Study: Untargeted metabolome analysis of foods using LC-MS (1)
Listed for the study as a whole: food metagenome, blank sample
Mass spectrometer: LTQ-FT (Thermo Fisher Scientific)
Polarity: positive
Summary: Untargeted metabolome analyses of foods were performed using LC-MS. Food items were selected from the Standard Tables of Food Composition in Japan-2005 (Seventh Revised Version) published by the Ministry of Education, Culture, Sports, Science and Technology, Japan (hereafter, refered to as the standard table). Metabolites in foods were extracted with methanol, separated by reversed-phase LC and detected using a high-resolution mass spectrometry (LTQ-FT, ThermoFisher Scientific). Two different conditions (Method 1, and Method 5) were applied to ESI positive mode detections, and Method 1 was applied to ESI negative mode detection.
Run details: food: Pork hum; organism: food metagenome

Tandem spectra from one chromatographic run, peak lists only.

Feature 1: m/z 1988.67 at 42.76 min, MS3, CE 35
strong (>30%): 1818.19 1969.93
medium (5-30%): 1772.82 1777.51 1825.28 1859.42 1900.66 1909.32 1914.42 1924.78 1949.25 1950.76 1955.39 1960.86 1976.19 1976.89 1981.02 1986.83

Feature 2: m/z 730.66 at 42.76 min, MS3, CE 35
strong (>30%): 387.74 488.14

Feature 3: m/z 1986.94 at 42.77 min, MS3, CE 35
strong (>30%): 1954.53 1955.41 1959.69 1964.45 1965.93 1967.40 1983.59
medium (5-30%): 1723.40 1900.00 1903.02 1906.43 1927.30 1928.71 1950.26 1960.86 1969.68 1972.52 1980.44

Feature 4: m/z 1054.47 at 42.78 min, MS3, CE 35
strong (>30%): 631.16 817.19

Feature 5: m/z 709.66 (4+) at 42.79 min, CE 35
strong (>30%): 676.95 864.63 902.40
medium (5-30%): 611.89 648.70 679.33 791.90 815.66 1863.03 1990.22 1992.01 1996.41
weak (<5%): 749.34 782.05 846.05 1969.77 1978.29 1979.83

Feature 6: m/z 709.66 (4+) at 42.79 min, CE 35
strong (>30%): 677.06 864.78
medium (5-30%): 648.76 792.09 815.84 902.49 1888.74 1983.27 1997.85
weak (<5%): 611.93 677.95 679.00 749.15 749.85 1910.43 1964.03 1978.33 1984.23

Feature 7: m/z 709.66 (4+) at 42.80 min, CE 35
strong (>30%): 676.86 864.56 902.19
medium (5-30%): 634.46 648.69 670.18 680.44 781.99 815.60 845.72 1947.56 1948.45 1949.64 1953.64 1954.74 1973.75 1986.49 1991.27

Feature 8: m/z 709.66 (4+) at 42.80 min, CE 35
strong (>30%): 648.84 677.08 864.90
medium (5-30%): 792.26 815.87 902.59 1948.73 1978.64
weak (<5%): 612.28 677.86 678.86 679.75 749.20 1930.38 1945.53 1968.93 1984.65 1987.04

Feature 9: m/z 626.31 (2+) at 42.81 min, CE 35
strong (>30%): 551.81 560.77
medium (5-30%): 419.30 510.36 516.29 520.40 546.86 600.37 608.48 611.30 617.37 736.62 837.55 946.42 964.35 989.52 1081.61 1120.55

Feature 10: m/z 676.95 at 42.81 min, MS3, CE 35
strong (>30%): 594.09 611.95 648.79
medium (5-30%): 561.93
weak (<5%): 616.28 618.02 650.33

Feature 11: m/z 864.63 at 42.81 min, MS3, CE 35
strong (>30%): 524.42 574.39 624.47 699.07 704.38 712.73 761.37 799.28 806.61 827.14 831.68 853.24
medium (5-30%): 663.19 715.85 723.04 804.41 820.92 856.64

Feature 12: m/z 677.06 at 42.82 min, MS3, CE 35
strong (>30%): 612.08 648.75
medium (5-30%): 594.16 641.69
weak (<5%): 615.53 621.56 649.36 651.17

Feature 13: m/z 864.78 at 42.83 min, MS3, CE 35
strong (>30%): 815.72 827.00 832.16
medium (5-30%): 444.96 647.94 706.64 720.47 723.70 778.40 779.51 784.51 794.07 799.65 811.54 825.56 839.46 845.35 850.20

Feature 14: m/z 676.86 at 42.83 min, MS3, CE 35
strong (>30%): 611.93 648.71
medium (5-30%): 492.98 594.13 638.21
weak (<5%): 358.29 410.38 516.48 616.99 641.65 652.53

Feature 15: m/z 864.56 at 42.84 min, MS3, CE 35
strong (>30%): 649.33 724.67 739.04 761.89 821.00 826.84 831.49
medium (5-30%): 410.11 574.72 624.56 661.47 706.76 722.57 735.61 747.68 822.29 825.80 849.57

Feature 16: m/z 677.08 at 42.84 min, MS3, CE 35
strong (>30%): 611.94 648.67
medium (5-30%): 594.26 650.36
weak (<5%): 566.36 595.09 607.33 612.60 642.20 644.12 649.43 651.43 656.96

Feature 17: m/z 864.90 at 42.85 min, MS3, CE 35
strong (>30%): 613.78 649.45 706.80 723.32 752.47 761.81 790.26 794.22 799.34 808.08 815.61 827.29 831.72 839.36 839.97 852.95
medium (5-30%): 782.63 855.51

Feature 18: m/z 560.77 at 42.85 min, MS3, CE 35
strong (>30%): 495.39 542.88 546.86 551.80
medium (5-30%): 286.37 394.29 425.42 443.76 467.11 486.32 497.45 531.51 534.90 537.74 538.45 544.49 552.54 554.87

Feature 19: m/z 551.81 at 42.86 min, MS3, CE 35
strong (>30%): 525.93 537.85 542.87
medium (5-30%): 245.30 326.48 443.72 477.47 478.31 481.26 495.38 521.05 529.49 530.58 534.35 535.07 540.71 543.80
weak (<5%): 500.83

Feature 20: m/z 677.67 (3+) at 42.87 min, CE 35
strong (>30%): 499.54 844.81
medium (5-30%): 549.12 601.65 605.66 666.50 722.71 796.21 845.60 901.56 902.31 964.36 1000.28 1016.47 1017.48 1034.47 1979.10 1981.44

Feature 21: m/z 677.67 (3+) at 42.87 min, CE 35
strong (>30%): 499.47 844.74
medium (5-30%): 549.00 601.61 605.56 666.33 722.47 796.38 901.47 902.10 963.95 1017.35 1034.49 1947.79 1966.19 1969.96 1987.42 1999.79

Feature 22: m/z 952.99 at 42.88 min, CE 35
strong (>30%): 914.38
medium (5-30%): 508.33 607.40 608.45 856.43 872.32 875.60 884.68 887.69 888.94 892.29 895.38 904.12 911.29 915.44 922.50 930.29 937.79

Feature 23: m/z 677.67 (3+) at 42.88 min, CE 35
strong (>30%): 499.39 844.78 1945.77
medium (5-30%): 500.04 549.01 563.73 601.54 605.55 666.60 722.75 845.75 901.78 902.61 1017.51 1018.40 1034.50 1987.87 1990.52

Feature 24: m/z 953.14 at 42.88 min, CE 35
strong (>30%): 914.47
medium (5-30%): 508.28 607.29 872.55 889.02 892.16 895.52 907.85 912.19 916.19 922.39 923.28 927.34 938.03
weak (<5%): 888.27 893.04 904.00 924.83

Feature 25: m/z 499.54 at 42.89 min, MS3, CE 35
strong (>30%): 450.83 490.65
medium (5-30%): 175.07 393.59 402.41 421.39 442.31 460.35 469.66 481.72 491.42
weak (<5%): 372.82 376.04 384.61 412.79 452.22 472.66 485.07

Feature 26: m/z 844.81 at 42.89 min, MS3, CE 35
strong (>30%): 548.85 592.40 678.86 691.54 823.58 835.88
medium (5-30%): 332.16 529.45 546.55 564.64 574.45 673.41 674.42 722.53 786.97 787.90 788.72 836.60

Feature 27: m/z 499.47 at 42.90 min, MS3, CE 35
strong (>30%): 450.97 469.37 490.61
medium (5-30%): 394.09 402.37 421.08 442.15 452.22 470.24 473.34 481.56 482.61 491.44
weak (<5%): 403.45 412.52 464.77 465.59 478.50

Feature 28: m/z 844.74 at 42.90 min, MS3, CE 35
strong (>30%): 450.11 450.93 490.89 499.51 546.45 549.41 564.41 592.40 679.51 691.30 713.71 722.61 726.22 823.58 835.49 836.37
medium (5-30%): 529.36 830.15

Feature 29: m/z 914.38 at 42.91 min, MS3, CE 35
strong (>30%): 872.38
medium (5-30%): 395.19 612.66 644.94 856.64 874.31 877.74 892.84 893.68 899.67
weak (<5%): 489.20 881.43 889.14 894.36

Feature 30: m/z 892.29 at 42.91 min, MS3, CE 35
strong (>30%): 431.30 679.25 850.90
medium (5-30%): 487.50 492.55

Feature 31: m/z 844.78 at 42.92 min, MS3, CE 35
strong (>30%): 499.63 546.50 565.58 574.41 592.34 593.41 663.39 691.40 692.44 723.08 823.57 827.07 827.95 835.75 836.64
medium (5-30%): 401.36 511.40 544.39

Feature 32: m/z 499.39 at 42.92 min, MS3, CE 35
strong (>30%): 451.11 490.57
medium (5-30%): 393.68 402.35 421.26 452.25 460.45 469.24 478.61 491.46
weak (<5%): 355.35 363.17 394.48 403.27 424.44 425.81 470.59 481.80

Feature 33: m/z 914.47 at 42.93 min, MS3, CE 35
strong (>30%): 853.31 872.41 884.93 892.99
medium (5-30%): 395.42 480.43 562.40 731.51 792.90 847.36 854.11 854.82 856.81 874.20 891.22 893.77 899.22
weak (<5%): 898.32

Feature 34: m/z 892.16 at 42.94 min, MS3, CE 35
strong (>30%): 269.55 604.19 683.59
medium (5-30%): 594.31

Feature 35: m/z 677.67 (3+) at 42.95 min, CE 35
strong (>30%): 499.54 844.81
medium (5-30%): 549.09 601.65 605.61 666.36 667.00 722.69 796.31 845.64 901.74 964.26 1017.48 1034.52 1870.27 1904.09 1973.74
weak (<5%): 1018.50

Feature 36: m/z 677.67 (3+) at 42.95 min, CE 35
strong (>30%): 499.50 844.76
medium (5-30%): 549.06 563.59 601.43 605.62 666.37 722.68 901.68 964.14 1016.38 1017.47 1034.44 1985.46 1987.67 1993.54 1999.35
weak (<5%): 1000.50

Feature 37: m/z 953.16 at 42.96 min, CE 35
strong (>30%): 914.51
medium (5-30%): 508.13 607.30 853.93 872.46 887.03 889.29 892.32 895.46 904.22 910.77 911.58 912.32 916.50 922.47 923.42 938.25
weak (<5%): 409.23

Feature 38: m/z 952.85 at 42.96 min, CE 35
strong (>30%): 914.33 922.46
medium (5-30%): 838.97 872.24 884.64 886.25 892.36 895.56 904.04 909.00 911.28 915.23 915.85 923.27 927.50 933.25 934.78 936.34

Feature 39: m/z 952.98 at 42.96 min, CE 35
strong (>30%): 872.44 911.31 914.38 922.39 930.47
medium (5-30%): 508.26 607.33 856.70 884.88 886.56 892.05 892.77 895.47 904.14 907.77 915.27 916.11 927.00

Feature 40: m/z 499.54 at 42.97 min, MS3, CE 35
strong (>30%): 450.96 490.59
medium (5-30%): 175.03 402.54 421.09 441.99 452.24 460.04 469.37 476.26 491.34
weak (<5%): 355.10 403.60 453.37 475.33 478.71 481.47 484.43

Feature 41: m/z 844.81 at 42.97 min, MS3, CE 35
strong (>30%): 564.16 679.63 691.33 823.66 829.94 835.73 837.09
medium (5-30%): 332.15 450.19 490.34 499.64 576.37 592.23 605.59 692.39 722.42 822.45 824.52

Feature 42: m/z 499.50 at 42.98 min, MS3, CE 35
strong (>30%): 450.94 490.71
medium (5-30%): 355.61 393.64 402.36 421.08 452.22 469.49 481.98 484.36
weak (<5%): 175.13 372.76 384.85 442.38 460.84 476.02 477.20 491.50

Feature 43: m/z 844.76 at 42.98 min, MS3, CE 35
strong (>30%): 332.02 428.91 461.36 539.33 553.94 592.43 661.39 676.14 679.08 691.75 823.16 835.71 836.48
medium (5-30%): 500.06 511.51 564.43 756.00 824.68

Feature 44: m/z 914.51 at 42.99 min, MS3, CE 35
strong (>30%): 714.34 817.97 855.33 856.63 872.15 889.84 892.38
medium (5-30%): 515.47 577.27 660.34 736.63 850.76 858.07 879.57
weak (<5%): 737.75 894.23 895.52

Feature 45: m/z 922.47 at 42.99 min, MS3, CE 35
strong (>30%): 824.56
medium (5-30%): 342.95 386.79 508.39 524.59 579.47 625.42 677.97 762.52
weak (<5%): 496.40 526.22 694.81

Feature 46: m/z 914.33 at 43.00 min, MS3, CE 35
strong (>30%): 395.52 856.07 898.73
medium (5-30%): 759.29 897.62

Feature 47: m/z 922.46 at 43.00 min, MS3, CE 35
strong (>30%): 759.62 807.54 824.51
medium (5-30%): 579.39 625.57 642.58 678.32 905.41
weak (<5%): 397.22 471.21 639.27

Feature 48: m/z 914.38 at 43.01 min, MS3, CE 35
strong (>30%): 853.62 892.43
medium (5-30%): 511.88 897.73 899.08
weak (<5%): 431.26 757.75 872.71

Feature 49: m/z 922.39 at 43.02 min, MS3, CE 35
strong (>30%): 565.24 807.45 824.44
medium (5-30%): 411.37 758.36 827.01
weak (<5%): 301.68 625.56 678.59

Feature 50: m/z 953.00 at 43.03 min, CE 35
strong (>30%): 914.46
medium (5-30%): 508.31 607.22 872.64 884.80 888.77 892.25 895.55 908.47 910.47 911.41 915.49 918.22 921.92 922.54 929.43 935.31 936.11

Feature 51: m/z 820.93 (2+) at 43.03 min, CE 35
strong (>30%): 739.91 741.59 744.31 745.92 754.00 786.33 862.48 908.51 913.58 931.75 935.02 950.38 970.78 998.94 1008.13 1015.17 1228.81 1254.82

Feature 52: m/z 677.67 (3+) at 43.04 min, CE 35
strong (>30%): 499.48 844.83
medium (5-30%): 549.03 601.72 605.67 666.20 796.34 845.68 901.55 902.27 964.27 1034.49 1933.94 1982.03 1983.55 1985.10 1985.87 1994.80

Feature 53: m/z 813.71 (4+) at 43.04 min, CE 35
strong (>30%): 1895.25 1937.98 1947.74 1948.97 1970.25 1980.15 1998.79
medium (5-30%): 796.05 800.37 1899.82 1913.42 1943.85 1946.95 1950.52 1965.85 1984.19 1984.97 1987.11

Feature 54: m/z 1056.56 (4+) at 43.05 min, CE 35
strong (>30%): 921.85 1010.63 1015.01 1016.46 1287.80 1315.72 1321.59 1359.16 1992.65 1996.49 1997.70
medium (5-30%): 991.29 1188.78 1189.53 1314.97 1955.78 1972.85 1995.82

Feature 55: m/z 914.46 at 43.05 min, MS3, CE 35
strong (>30%): 315.46 658.06

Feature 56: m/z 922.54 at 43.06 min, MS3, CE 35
strong (>30%): 824.47
medium (5-30%): 496.45 579.28 597.49 678.62 801.50 807.53 910.85
weak (<5%): 427.25 677.47

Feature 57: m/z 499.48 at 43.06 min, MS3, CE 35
strong (>30%): 451.03 490.61
medium (5-30%): 175.18 393.35 412.45 421.05 442.74 452.23 468.40 469.57 473.05 481.23 482.03 491.50
weak (<5%): 376.05 408.55 482.68 486.45

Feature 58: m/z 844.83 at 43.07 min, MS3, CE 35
strong (>30%): 499.28 546.33 645.85 691.54 787.78 823.38 827.23 829.55 836.01
medium (5-30%): 429.27 490.42 491.24 500.09 564.41 592.05 663.45 802.16 815.71

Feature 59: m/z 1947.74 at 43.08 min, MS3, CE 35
strong (>30%): 1893.00 1898.00 1908.45 1927.43 1932.35
medium (5-30%): 1799.43 1838.46 1844.76 1856.73 1882.51 1891.38 1905.08 1907.80 1911.80 1933.43 1935.38 1941.97 1942.64

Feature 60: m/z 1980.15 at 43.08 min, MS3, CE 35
strong (>30%): 1940.85 1959.72 1971.05
medium (5-30%): 1864.29 1893.47 1896.70 1907.51 1910.72 1937.88 1941.51 1944.28 1950.86 1953.16 1964.05 1969.35 1971.88 1975.35 1976.02

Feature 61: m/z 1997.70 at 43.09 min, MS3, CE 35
strong (>30%): 1941.20 1985.23
medium (5-30%): 1866.06 1886.00 1918.47 1922.56 1934.07 1936.85 1942.09 1946.01 1956.67 1967.10 1970.92 1978.04 1983.71 1987.80 1994.50 1995.49

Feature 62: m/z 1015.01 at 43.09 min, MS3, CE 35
strong (>30%): 564.30 792.99 1011.98
medium (5-30%): 291.03 601.46 870.70 917.25 960.39

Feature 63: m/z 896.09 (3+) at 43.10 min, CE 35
strong (>30%): 554.34 668.46 783.38 865.67 874.31 884.51 939.58 943.68 952.60 1010.25 1067.24 1212.94 1951.16 1959.98 1960.59 1988.59 1991.42 1997.58

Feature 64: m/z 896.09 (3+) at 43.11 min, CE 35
strong (>30%): 884.60 1212.89 1950.87 1957.60
medium (5-30%): 554.29 783.42 865.79 939.51 943.55 952.70 1010.33 1058.60 1066.95 1067.56 1959.65 1964.73 1967.77 1981.36

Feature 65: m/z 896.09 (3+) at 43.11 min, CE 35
strong (>30%): 554.47 783.51 865.52 874.42 884.33 939.38 952.55 1010.15 1058.26 1067.03 1106.98 1212.60 1906.67 1951.73 1957.81 1969.84 1989.34 1994.51

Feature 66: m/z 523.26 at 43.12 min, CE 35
strong (>30%): 263.23 408.28
medium (5-30%): 261.09 360.28
weak (<5%): 233.14 245.06 426.15 505.28

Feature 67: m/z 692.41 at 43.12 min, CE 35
strong (>30%): 675.32
weak (<5%): 631.55 638.31 642.14

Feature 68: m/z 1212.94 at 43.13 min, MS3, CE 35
strong (>30%): 567.41 828.35 906.63 1026.22 1050.53 1098.74 1173.46 1182.37 1185.59 1186.78 1195.12
medium (5-30%): 420.12 825.67 871.38 907.56 1088.25 1129.18 1139.39

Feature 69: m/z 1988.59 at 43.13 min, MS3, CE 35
strong (>30%): 1915.93 1945.61 1957.28 1965.02 1967.74 1968.67 1978.37
medium (5-30%): 1852.90 1900.63 1918.53 1928.94 1931.91 1954.04 1959.13 1973.56 1976.01 1982.58 1983.71

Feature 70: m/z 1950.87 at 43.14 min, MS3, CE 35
strong (>30%): 1917.31
medium (5-30%): 1798.65 1824.68 1879.77 1882.00 1887.92 1897.38 1905.74 1920.30 1925.64 1927.20 1932.38 1939.01 1940.18 1942.21 1948.68
weak (<5%): 1843.66 1936.78

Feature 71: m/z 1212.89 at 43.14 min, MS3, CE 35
strong (>30%): 1195.02
medium (5-30%): 643.70 760.85 776.49 819.72 962.70 970.31 1014.58 1080.28 1088.89 1125.94 1135.47 1137.99 1138.82 1156.22 1166.24 1191.10 1195.71

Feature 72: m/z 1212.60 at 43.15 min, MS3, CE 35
strong (>30%): 538.37 646.54 1146.45 1186.09 1189.22 1195.15
medium (5-30%): 611.13 695.13 747.45 748.50 819.62 897.48 925.55 1004.54 1026.82 1037.73 1045.59 1190.68

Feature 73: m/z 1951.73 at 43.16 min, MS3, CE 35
strong (>30%): 1803.85 1903.93 1908.71 1924.69
medium (5-30%): 1782.11 1797.17 1845.08 1862.84 1869.89 1876.01 1901.49 1909.86 1915.53 1931.58 1936.09 1937.14 1941.57 1945.06

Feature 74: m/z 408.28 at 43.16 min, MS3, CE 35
strong (>30%): 244.99 261.16 339.31
medium (5-30%): 119.97 216.84 233.05 311.05 362.27 363.17 380.19
weak (<5%): 231.11 390.53
